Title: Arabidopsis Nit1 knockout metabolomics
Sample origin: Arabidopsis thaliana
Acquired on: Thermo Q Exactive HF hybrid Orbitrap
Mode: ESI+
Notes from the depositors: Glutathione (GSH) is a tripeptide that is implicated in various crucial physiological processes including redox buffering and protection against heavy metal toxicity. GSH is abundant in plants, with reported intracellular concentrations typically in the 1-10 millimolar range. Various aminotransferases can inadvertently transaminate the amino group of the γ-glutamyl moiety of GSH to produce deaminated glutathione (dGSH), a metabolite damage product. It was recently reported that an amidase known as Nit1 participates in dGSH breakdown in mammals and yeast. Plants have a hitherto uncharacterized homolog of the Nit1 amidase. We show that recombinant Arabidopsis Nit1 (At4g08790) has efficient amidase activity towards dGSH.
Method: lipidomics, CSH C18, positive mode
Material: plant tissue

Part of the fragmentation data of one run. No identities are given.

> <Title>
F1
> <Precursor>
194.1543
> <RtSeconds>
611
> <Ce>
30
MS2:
98.060,1  104.071,2  129.073,1  135.044,2  194.154,100

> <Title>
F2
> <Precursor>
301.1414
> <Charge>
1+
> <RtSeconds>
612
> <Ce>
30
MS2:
301.142,100

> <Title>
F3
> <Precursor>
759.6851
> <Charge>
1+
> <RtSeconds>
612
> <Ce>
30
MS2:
184.074,1  189.911,1  397.367,1  759.684,100

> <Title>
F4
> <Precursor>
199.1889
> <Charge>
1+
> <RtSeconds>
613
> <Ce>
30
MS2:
74.097,1  80.948,1  100.076,1  199.189,100

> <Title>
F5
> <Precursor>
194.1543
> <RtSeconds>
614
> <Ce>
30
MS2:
98.060,1  104.071,2  129.073,1  135.044,2  194.154,100

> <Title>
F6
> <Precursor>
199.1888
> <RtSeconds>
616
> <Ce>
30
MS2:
74.097,2  80.948,1  100.076,1  199.189,100

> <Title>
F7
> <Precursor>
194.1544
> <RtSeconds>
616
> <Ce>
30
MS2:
98.060,1  104.071,2  129.073,1  135.044,2  194.154,100

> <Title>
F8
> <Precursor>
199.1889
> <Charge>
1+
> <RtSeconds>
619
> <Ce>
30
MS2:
74.096,1  100.076,1  199.189,100

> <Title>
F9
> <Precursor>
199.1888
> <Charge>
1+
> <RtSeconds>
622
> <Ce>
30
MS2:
74.097,1  80.948,1  199.189,100

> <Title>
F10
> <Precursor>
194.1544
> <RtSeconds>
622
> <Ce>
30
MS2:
98.060,2  104.071,2  129.073,1  135.044,2  194.154,100

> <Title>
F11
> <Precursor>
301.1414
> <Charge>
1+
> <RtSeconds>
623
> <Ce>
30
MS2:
301.142,100

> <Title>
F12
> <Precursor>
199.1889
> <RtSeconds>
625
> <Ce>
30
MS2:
74.097,2  80.948,2  82.945,1  100.076,1  199.189,100

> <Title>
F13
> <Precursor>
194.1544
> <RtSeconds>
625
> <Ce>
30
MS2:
98.060,1  104.071,2  129.073,1  135.044,2  194.154,100

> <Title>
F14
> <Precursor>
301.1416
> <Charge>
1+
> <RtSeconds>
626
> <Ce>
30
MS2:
301.142,100

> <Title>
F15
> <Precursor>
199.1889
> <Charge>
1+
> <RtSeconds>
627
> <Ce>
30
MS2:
74.097,2  80.948,1  82.945,1  100.076,1  199.189,100

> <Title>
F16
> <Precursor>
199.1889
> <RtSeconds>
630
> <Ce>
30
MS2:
74.096,2  80.948,1  199.189,100

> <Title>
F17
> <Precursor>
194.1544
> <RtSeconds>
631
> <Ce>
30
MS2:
98.060,1  104.071,2  129.073,1  135.044,2  194.154,100

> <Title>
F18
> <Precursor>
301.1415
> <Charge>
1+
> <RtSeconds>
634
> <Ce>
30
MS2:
301.142,100  301.290,1

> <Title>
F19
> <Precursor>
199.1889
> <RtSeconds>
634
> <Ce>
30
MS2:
74.097,2  80.948,1  199.189,100

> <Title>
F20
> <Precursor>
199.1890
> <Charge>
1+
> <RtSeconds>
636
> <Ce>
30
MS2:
74.097,1  80.948,2  82.945,1  83.086,1  100.076,1  199.189,100

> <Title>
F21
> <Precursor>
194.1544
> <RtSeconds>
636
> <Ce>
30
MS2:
98.060,1  104.071,2  129.073,1  135.044,2  194.154,100

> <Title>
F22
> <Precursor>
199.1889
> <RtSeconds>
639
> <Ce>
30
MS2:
74.097,1  80.948,1  82.945,1  100.076,1  199.189,100

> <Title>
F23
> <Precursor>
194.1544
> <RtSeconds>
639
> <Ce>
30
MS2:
98.060,1  104.071,2  129.073,1  135.044,2  194.154,100

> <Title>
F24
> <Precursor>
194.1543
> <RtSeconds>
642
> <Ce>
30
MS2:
98.060,2  104.071,2  129.073,1  135.044,2  194.154,100

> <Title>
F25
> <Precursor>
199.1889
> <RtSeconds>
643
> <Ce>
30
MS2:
74.097,2  83.086,1  100.076,1  199.189,100

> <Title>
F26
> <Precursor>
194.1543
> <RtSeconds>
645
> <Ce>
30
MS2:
98.060,1  104.071,2  129.073,1  135.044,2  194.154,100

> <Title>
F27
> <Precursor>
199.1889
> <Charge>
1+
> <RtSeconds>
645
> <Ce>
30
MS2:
74.097,1  80.948,1  199.189,100

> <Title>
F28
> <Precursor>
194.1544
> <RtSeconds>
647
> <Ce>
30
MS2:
98.060,1  104.071,2  129.073,1  135.044,2  194.154,100

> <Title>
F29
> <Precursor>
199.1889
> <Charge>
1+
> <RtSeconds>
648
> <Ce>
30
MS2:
74.096,1  80.948,2  82.945,1  199.189,100

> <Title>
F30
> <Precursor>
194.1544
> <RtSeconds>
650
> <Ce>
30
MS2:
98.060,1  104.071,2  129.073,1  135.044,2  194.154,100

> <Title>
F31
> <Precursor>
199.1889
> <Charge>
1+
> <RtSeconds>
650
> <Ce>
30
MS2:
74.097,2  80.948,2  82.945,1  100.076,1  199.189,100

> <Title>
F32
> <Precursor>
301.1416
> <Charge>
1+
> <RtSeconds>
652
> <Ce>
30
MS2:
219.195,1  301.142,100

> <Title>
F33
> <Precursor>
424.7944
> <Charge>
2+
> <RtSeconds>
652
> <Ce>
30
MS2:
86.097,11  125.000,5  179.143,3  184.074,100  331.263,9  387.290,7  424.794,8  665.514,8

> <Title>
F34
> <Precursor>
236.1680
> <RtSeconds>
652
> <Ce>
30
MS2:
95.049,3  104.071,100  133.105,13  135.084,10  141.001,13  171.120,22  219.048,46  236.168,46

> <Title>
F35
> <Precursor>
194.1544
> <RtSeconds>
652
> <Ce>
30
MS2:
98.060,1  104.071,2  129.073,1  135.044,2  194.154,100

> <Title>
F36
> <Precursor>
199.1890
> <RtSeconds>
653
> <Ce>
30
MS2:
74.097,2  80.948,2  82.945,2  100.076,1  199.189,100

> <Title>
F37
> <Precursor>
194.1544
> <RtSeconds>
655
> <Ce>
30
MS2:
98.060,1  104.071,2  129.073,1  135.044,2  138.091,1  194.154,100

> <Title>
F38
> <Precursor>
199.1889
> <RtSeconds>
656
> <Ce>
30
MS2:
74.097,1  80.948,1  82.945,1  199.189,100

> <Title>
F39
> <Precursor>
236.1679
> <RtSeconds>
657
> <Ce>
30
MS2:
104.071,100  105.073,3  133.104,14  135.083,10  141.001,10  171.120,24  219.048,43  236.168,55

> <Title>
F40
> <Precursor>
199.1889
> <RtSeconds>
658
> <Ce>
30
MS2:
74.097,2  80.948,1  82.945,1  100.076,1  199.189,100

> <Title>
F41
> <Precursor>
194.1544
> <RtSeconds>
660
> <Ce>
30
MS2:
98.060,1  104.071,2  129.073,1  135.044,2  194.154,100

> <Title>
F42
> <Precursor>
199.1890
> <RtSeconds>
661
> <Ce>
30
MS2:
74.097,2  80.948,2  82.945,1  100.076,1  199.189,100

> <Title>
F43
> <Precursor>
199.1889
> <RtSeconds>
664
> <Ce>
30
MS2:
74.096,1  80.948,2  82.945,1  83.086,1  100.076,1  199.189,100

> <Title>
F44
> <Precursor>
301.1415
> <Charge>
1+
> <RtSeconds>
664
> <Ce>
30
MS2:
219.200,1  301.142,100

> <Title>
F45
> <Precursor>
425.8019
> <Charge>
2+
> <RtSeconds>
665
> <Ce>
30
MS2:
81.070,4  86.097,11  95.086,3  125.000,5  175.148,3  184.074,100  331.263,9  387.289,10  425.801,8  667.531,9

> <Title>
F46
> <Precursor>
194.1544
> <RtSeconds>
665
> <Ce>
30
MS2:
98.060,1  104.071,2  129.073,1  135.044,2  194.154,100

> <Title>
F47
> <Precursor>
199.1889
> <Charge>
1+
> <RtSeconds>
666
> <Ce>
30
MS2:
74.097,2  80.948,2  82.945,1  100.076,1  199.189,100

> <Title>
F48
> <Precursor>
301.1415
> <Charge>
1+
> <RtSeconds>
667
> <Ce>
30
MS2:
220.266,1  301.142,100

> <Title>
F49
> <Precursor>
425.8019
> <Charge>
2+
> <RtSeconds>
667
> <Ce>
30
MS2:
81.070,4  86.097,11  125.000,4  179.143,4  184.074,100  331.263,8  387.290,8  425.802,8  667.531,9  668.535,3

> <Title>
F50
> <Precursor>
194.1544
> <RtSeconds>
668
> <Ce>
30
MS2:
98.060,1  104.071,3  129.073,1  135.044,2  194.154,100

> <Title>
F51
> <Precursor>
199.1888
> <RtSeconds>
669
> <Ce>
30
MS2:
74.096,1  80.948,2  82.945,1  100.076,1  199.189,100

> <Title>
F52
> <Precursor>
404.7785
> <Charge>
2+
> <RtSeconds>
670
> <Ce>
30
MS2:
81.070,18  95.086,15  107.085,5  109.101,7  179.143,8  203.154,7  247.206,12  261.221,18  293.211,5  303.267,4
331.264,17  334.269,100  334.771,23  349.274,36  350.277,5

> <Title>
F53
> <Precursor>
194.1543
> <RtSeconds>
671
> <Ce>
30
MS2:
98.060,1  104.071,3  129.073,1  135.044,2  194.154,100

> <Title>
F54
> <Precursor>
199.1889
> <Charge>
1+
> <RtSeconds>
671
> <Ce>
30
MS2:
74.097,2  80.948,2  82.945,1  199.189,100

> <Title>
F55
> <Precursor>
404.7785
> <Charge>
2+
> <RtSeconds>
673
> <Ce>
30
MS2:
81.070,13  93.070,4  95.086,11  109.102,6  123.117,3  166.135,4  179.143,14  203.154,5  247.207,8  261.222,17
306.279,4  331.264,19  334.269,100  334.770,24  349.274,34  350.276,4

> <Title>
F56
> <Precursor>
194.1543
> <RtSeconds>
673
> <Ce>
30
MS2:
98.060,1  104.071,2  129.073,1  135.044,2  194.154,100

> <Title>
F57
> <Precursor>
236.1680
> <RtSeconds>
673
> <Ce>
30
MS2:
104.071,100  133.104,11  135.084,9  141.000,14  171.120,19  219.047,45  236.168,50

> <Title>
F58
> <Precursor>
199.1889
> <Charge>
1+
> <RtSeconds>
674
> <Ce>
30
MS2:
74.097,2  80.948,2  82.945,1  100.076,1  199.189,100

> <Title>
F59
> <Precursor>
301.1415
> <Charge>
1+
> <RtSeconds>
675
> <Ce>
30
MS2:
219.189,1  301.142,100

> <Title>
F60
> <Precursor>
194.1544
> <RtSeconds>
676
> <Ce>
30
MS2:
98.060,2  104.071,2  129.073,1  135.044,2  194.154,100
